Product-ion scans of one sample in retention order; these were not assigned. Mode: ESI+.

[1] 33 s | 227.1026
moz = [98.062, 116.069, 125.070, 137.068, 147.114, 153.065, 154.073, 171.111, 181.131, 209.091, 209.128, 210.132, 211.142, 227.102]
i = [62, 73, 258, 47, 45, 74, 228, 54, 115, 93, 999, 124, 41, 99]

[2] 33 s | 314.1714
moz = [116.072, 132.099, 167.117, 169.132, 176.066, 185.095, 195.112, 197.128, 198.130, 213.121, 214.123, 217.118, 218.121, 297.159, 312.120, 312.187, 314.172]
i = [63, 90, 44, 38, 59, 36, 68, 161, 45, 167, 61, 521, 58, 32, 42, 87, 999]

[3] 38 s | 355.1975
moz = [147.116, 181.099, 182.105, 209.096, 211.084, 355.198]
i = [52, 164, 106, 69, 73, 999]

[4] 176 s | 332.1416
moz = [173.096, 183.149, 199.105, 211.144, 217.119, 218.121, 330.202]
i = [42, 80, 51, 224, 999, 99, 749]

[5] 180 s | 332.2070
moz = [183.151, 199.107, 211.144, 212.149, 217.118, 218.122, 312.193, 330.203, 332.210]
i = [111, 75, 174, 43, 999, 169, 83, 619, 43]

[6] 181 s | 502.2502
moz = [126.057, 145.078, 171.075, 187.107, 188.109, 189.086, 217.081, 225.121, 229.151, 263.143, 264.141, 286.177, 289.117, 298.137, 316.147, 413.207, 502.249]
i = [41, 67, 47, 999, 112, 45, 54, 64, 41, 49, 70, 42, 168, 95, 122, 44, 171]

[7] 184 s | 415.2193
moz = [144.070, 148.062, 155.081, 159.072, 197.128, 211.140, 215.138, 243.134, 244.130, 245.128, 256.136, 261.138, 271.126, 284.126, 285.130, 318.161, 397.203, 413.245, 415.218]
i = [141, 59, 99, 93, 64, 60, 123, 102, 76, 53, 94, 62, 70, 258, 66, 52, 59, 62, 999]

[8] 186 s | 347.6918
moz = [102.057, 103.055, 110.074, 120.080, 121.084, 129.102, 130.086, 157.094, 175.106, 181.097, 186.122, 203.099, 217.133, 230.149, 238.115, 245.130, 247.108, 248.159, 251.136, 252.140, 261.123, 274.157, 275.159, 331.195, 338.682, 339.186, 346.179, 347.691]
i = [53, 92, 53, 652, 75, 388, 52, 46, 61, 85, 48, 49, 79, 139, 52, 187, 50, 122, 46, 70, 60, 999, 47, 46, 131, 75, 48, 735]

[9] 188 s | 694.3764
moz = [110.074, 120.080, 129.102, 171.108, 187.105, 199.107, 217.132, 230.149, 245.131, 246.132, 248.162, 266.117, 282.143, 300.155, 314.174, 328.161, 329.173, 331.197, 346.182, 349.207, 403.191, 419.230, 429.207, 450.257, 547.305, 575.309, 678.325, 694.376]
i = [44, 70, 116, 36, 44, 52, 77, 199, 121, 39, 59, 38, 81, 45, 53, 58, 39, 84, 34, 49, 35, 36, 53, 40, 51, 60, 33, 999]

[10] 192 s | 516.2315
moz = [102.052, 148.077, 173.092, 174.094, 175.095, 185.057, 201.120, 203.067, 231.061, 243.060, 244.123, 245.125, 261.121, 272.133, 280.098, 286.149, 286.171, 288.156, 344.146, 345.142, 401.212, 413.175, 429.195, 441.192, 514.257, 514.286, 514.703, 516.238]
i = [55, 50, 999, 137, 57, 121, 45, 49, 55, 59, 80, 46, 101, 51, 56, 54, 87, 50, 153, 75, 47, 56, 44, 52, 59, 67, 49, 122]

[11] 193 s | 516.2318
moz = [110.067, 130.052, 173.093, 174.095, 181.097, 185.055, 203.066, 231.060, 244.128, 286.176, 344.145, 514.287, 516.235]
i = [46, 42, 999, 127, 53, 149, 90, 59, 93, 46, 151, 47, 63]

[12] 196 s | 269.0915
moz = [120.081, 139.998, 143.117, 183.053, 184.061, 185.064, 211.048, 211.084, 212.059, 213.061, 214.061, 227.080, 228.085, 269.092]
i = [40, 44, 56, 62, 76, 40, 46, 40, 999, 173, 57, 852, 90, 675]

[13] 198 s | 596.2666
moz = [110.071, 147.075, 156.074, 185.092, 209.103, 213.086, 213.122, 214.088, 217.118, 227.111, 229.155, 244.127, 244.170, 298.171, 392.176, 507.215, 552.269, 553.279, 593.255, 593.291, 594.281, 596.270]
i = [354, 43, 51, 178, 91, 253, 74, 87, 57, 198, 51, 83, 56, 63, 48, 51, 157, 54, 72, 53, 130, 999]

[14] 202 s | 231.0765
moz = [125.070, 153.101, 181.097, 182.100, 229.098]
i = [231, 46, 999, 269, 170]

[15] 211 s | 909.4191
moz = [181.096, 183.112, 184.111, 209.093, 210.096, 211.110, 229.118, 230.123, 247.128, 248.134, 310.148, 338.132, 339.135, 344.171, 437.207, 455.213, 456.215, 457.218, 477.190, 514.282, 909.415]
i = [82, 165, 58, 176, 55, 61, 543, 55, 143, 53, 55, 186, 63, 48, 80, 999, 319, 65, 114, 83, 90]

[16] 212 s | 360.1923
moz = [116.070, 120.086, 128.072, 161.068, 167.117, 172.114, 187.083, 195.110, 203.079, 213.121, 215.082, 216.085, 217.133, 227.087, 230.124, 231.075, 243.077, 245.132, 247.117, 249.109, 255.171, 263.136, 264.140, 358.112, 360.192]
i = [78, 54, 80, 37, 52, 31, 52, 28, 49, 35, 201, 32, 59, 36, 28, 133, 65, 99, 52, 29, 42, 263, 32, 36, 999]

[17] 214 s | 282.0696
moz = [181.082, 211.087, 220.083, 226.091, 234.063, 235.068, 239.049, 248.081, 249.086, 254.042, 254.071, 267.045, 268.050, 282.069]
i = [46, 67, 87, 77, 56, 64, 108, 76, 71, 55, 68, 314, 63, 999]

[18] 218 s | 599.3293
moz = [112.086, 141.100, 152.081, 155.081, 156.085, 166.096, 181.092, 183.124, 195.116, 214.098, 217.128, 223.117, 241.128, 242.089, 244.126, 245.127, 263.143, 286.120, 287.122, 300.166, 308.099, 320.170, 328.164, 439.245, 440.239, 456.275, 597.320, 599.330]
i = [54, 72, 64, 61, 51, 139, 63, 69, 46, 45, 136, 138, 44, 53, 54, 69, 59, 356, 55, 95, 70, 75, 43, 107, 63, 44, 43, 999]

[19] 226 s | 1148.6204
moz = [217.121, 229.155, 230.157, 286.136, 296.165, 314.171, 315.171, 328.223, 391.237, 419.234, 427.257, 428.270, 514.283, 515.290, 516.288, 617.326, 635.339, 636.347, 637.344, 638.364, 657.319, 658.326, 659.323, 1148.618]
i = [74, 999, 184, 47, 64, 621, 107, 94, 103, 98, 60, 57, 306, 46, 76, 128, 287, 108, 47, 45, 159, 56, 52, 235]

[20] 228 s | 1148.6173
moz = [217.112, 229.154, 230.158, 296.162, 314.170, 315.173, 328.221, 419.226, 420.226, 427.251, 428.261, 514.285, 515.291, 617.318, 635.340, 636.341, 657.318, 658.327, 659.317, 679.282, 1148.613]
i = [64, 999, 132, 45, 460, 98, 81, 55, 45, 139, 44, 411, 102, 83, 334, 161, 113, 114, 53, 46, 248]

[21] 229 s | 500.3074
moz = [105.072, 132.080, 133.083, 155.082, 159.076, 183.150, 201.140, 211.145, 215.138, 224.083, 227.094, 229.138, 233.152, 238.118, 256.132, 257.125, 258.129, 268.164, 269.122, 272.159, 274.151, 369.213, 385.241, 386.222, 387.222, 497.207, 498.243, 500.308]
i = [47, 141, 50, 131, 100, 77, 78, 42, 41, 49, 38, 70, 40, 40, 98, 119, 66, 75, 43, 81, 46, 101, 39, 44, 86, 53, 40, 999]

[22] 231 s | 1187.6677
moz = [229.154, 325.186, 343.196, 440.246, 553.335, 554.336, 555.347, 575.316, 657.318, 730.424, 1187.668]
i = [71, 115, 51, 64, 999, 385, 57, 55, 59, 41, 67]

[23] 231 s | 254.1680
moz = [144.097, 159.096, 168.066, 185.068, 196.063, 197.073, 209.070, 210.074, 212.084, 213.087, 227.027, 228.112, 241.042, 242.050]
i = [52, 56, 57, 56, 153, 58, 999, 58, 52, 67, 101, 85, 200, 94]

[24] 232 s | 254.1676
moz = [159.090, 168.066, 171.091, 184.090, 196.061, 199.048, 209.071, 211.982, 212.078, 213.089, 227.026, 228.111, 229.120, 241.043, 241.082, 242.052]
i = [40, 60, 80, 52, 136, 48, 999, 55, 64, 95, 92, 78, 42, 112, 42, 73]

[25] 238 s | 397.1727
moz = [110.075, 115.083, 206.053, 213.125, 250.054, 275.102, 282.088, 297.118, 304.126, 305.156, 319.148, 326.202, 335.147, 341.133, 346.120, 353.657, 377.150, 381.147, 382.117, 382.162, 383.128, 395.201, 397.173]
i = [73, 62, 58, 73, 57, 61, 51, 57, 50, 65, 52, 49, 51, 104, 67, 149, 72, 97, 80, 70, 55, 50, 999]

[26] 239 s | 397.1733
moz = [245.132, 250.049, 254.090, 267.108, 274.137, 286.171, 339.148, 341.138, 346.110, 364.111, 383.121, 397.173]
i = [57, 57, 87, 95, 154, 65, 81, 78, 68, 107, 78, 999]

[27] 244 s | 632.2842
moz = [167.115, 183.146, 195.113, 203.104, 217.117, 244.131, 296.161, 314.171, 315.171, 341.175, 391.233, 419.222, 427.253, 428.256, 617.337, 630.352]
i = [56, 52, 57, 55, 446, 44, 95, 999, 87, 45, 51, 42, 177, 73, 130, 62]

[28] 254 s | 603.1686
moz = [183.055, 253.061, 281.052, 313.079, 314.083, 600.136, 601.316]
i = [45, 70, 201, 999, 215, 41, 41]

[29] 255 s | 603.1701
moz = [164.084, 225.064, 229.153, 237.066, 281.054, 282.051, 313.078, 314.083, 315.079, 475.244, 601.271]
i = [51, 63, 50, 51, 234, 80, 999, 225, 58, 50, 56]

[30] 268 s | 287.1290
moz = [159.056, 185.068, 198.078, 211.052, 215.079, 243.076, 245.094, 260.121, 270.099, 271.092, 272.098, 287.130]
i = [53, 93, 46, 47, 101, 78, 51, 55, 43, 225, 110, 999]

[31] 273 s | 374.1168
moz = [133.035, 145.073, 167.121, 197.072, 198.066, 198.105, 199.067, 213.090, 227.085, 241.084, 243.074, 252.071, 309.119, 356.122, 374.116]
i = [72, 59, 100, 72, 179, 52, 103, 210, 96, 262, 92, 62, 70, 56, 999]

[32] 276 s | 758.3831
moz = [217.127, 302.138, 455.176, 578.261, 615.328, 675.309, 676.313, 677.324, 756.390, 758.388]
i = [55, 47, 39, 40, 51, 501, 192, 85, 52, 999]

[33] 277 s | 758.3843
moz = [370.132, 502.257, 532.256, 578.262, 615.327, 616.336, 661.335, 675.312, 676.318, 677.325, 758.384]
i = [68, 70, 84, 52, 85, 54, 66, 350, 220, 64, 999]

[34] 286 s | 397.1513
moz = [132.069, 195.092, 196.064, 196.098, 198.077, 211.087, 212.090, 223.081, 226.077, 237.089, 238.098, 264.079, 265.082, 274.095, 276.111, 302.098, 304.091, 319.120, 320.118, 321.129, 365.124, 366.128, 367.137, 379.137, 397.152]
i = [61, 134, 31, 25, 42, 587, 56, 24, 27, 35, 83, 223, 64, 38, 25, 32, 41, 369, 106, 37, 452, 111, 25, 42, 999]

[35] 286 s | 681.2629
moz = [183.052, 237.064, 238.069, 308.139, 352.126, 353.129, 678.218]
i = [125, 640, 174, 58, 999, 259, 65]

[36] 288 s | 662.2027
moz = [183.051, 225.056, 237.064, 238.066, 265.091, 308.137, 330.148, 333.064, 349.035, 352.127, 353.129]
i = [129, 103, 546, 131, 52, 131, 70, 60, 43, 999, 143]

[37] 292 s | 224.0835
moz = [152.050, 153.046, 179.063, 180.064, 197.072, 207.057, 208.059, 224.083]
i = [66, 41, 764, 195, 46, 999, 232, 349]

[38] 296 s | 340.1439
moz = [177.062, 191.081, 195.090, 201.065, 223.087, 224.090, 225.089, 289.078, 290.088, 340.146]
i = [56, 229, 88, 83, 999, 173, 74, 130, 86, 310]

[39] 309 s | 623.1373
moz = [237.063, 241.061, 242.063, 281.053, 282.056, 323.064, 324.066, 325.079, 326.080]
i = [79, 102, 50, 645, 106, 999, 214, 337, 72]

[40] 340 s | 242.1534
moz = [130.070, 158.063, 159.068, 160.069, 168.066, 168.136, 172.076, 173.080, 184.080, 186.089, 198.091, 211.082, 215.080, 240.139, 242.153]
i = [91, 94, 507, 84, 70, 145, 365, 162, 42, 43, 54, 46, 46, 66, 999]

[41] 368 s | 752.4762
moz = [266.152, 267.156, 284.163, 509.314, 510.318]
i = [999, 156, 51, 362, 132]

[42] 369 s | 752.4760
moz = [266.152, 267.156, 268.161, 284.161, 509.313, 510.319]
i = [999, 209, 48, 52, 370, 135]

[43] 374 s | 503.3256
moz = [244.169, 245.173, 260.164, 261.166]
i = [999, 241, 733, 128]

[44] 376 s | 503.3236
moz = [244.169, 245.172, 260.164, 261.165]
i = [999, 159, 516, 115]

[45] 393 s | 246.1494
moz = [130.063, 159.068, 160.067, 172.075, 173.081, 175.064, 244.170, 244.264, 246.149]
i = [48, 396, 50, 143, 123, 113, 999, 296, 224]

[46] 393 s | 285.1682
moz = [106.084, 146.060, 147.068, 174.060, 175.064, 186.055, 285.167]
i = [509, 230, 228, 240, 999, 198, 234]

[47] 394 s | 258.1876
moz = [146.060, 147.068, 159.069, 160.073, 172.077, 173.083, 175.064, 176.067, 188.071, 258.187]
i = [19, 24, 266, 26, 165, 41, 197, 15, 26, 999]

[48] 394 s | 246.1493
moz = [130.063, 159.069, 160.069, 172.074, 175.064, 244.170, 244.264, 246.150]
i = [70, 427, 113, 133, 168, 999, 818, 350]

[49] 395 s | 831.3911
moz = [282.144, 488.135, 570.240, 571.241, 572.235, 573.237, 574.241, 831.385]
i = [54, 54, 92, 49, 999, 426, 129, 63]

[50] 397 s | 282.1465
moz = [146.059, 147.068, 159.069, 172.074, 174.056, 175.063, 176.065, 186.058, 188.072, 198.095, 200.071, 208.111, 215.094, 222.123, 280.166, 280.206, 282.146]
i = [222, 122, 105, 58, 154, 672, 115, 175, 52, 57, 133, 112, 75, 80, 258, 165, 999]

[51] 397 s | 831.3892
moz = [488.137, 570.237, 572.233, 573.235, 574.235, 831.393]
i = [50, 61, 999, 422, 109, 70]

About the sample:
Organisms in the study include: Pseudomonas, Stenotrophomonas, Achromobacter
Mass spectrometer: maXis
Sample: material: bacterial culture; health: cystic fibrosis lung isolate
Project: MicrobialIsolates CFlungs
Repository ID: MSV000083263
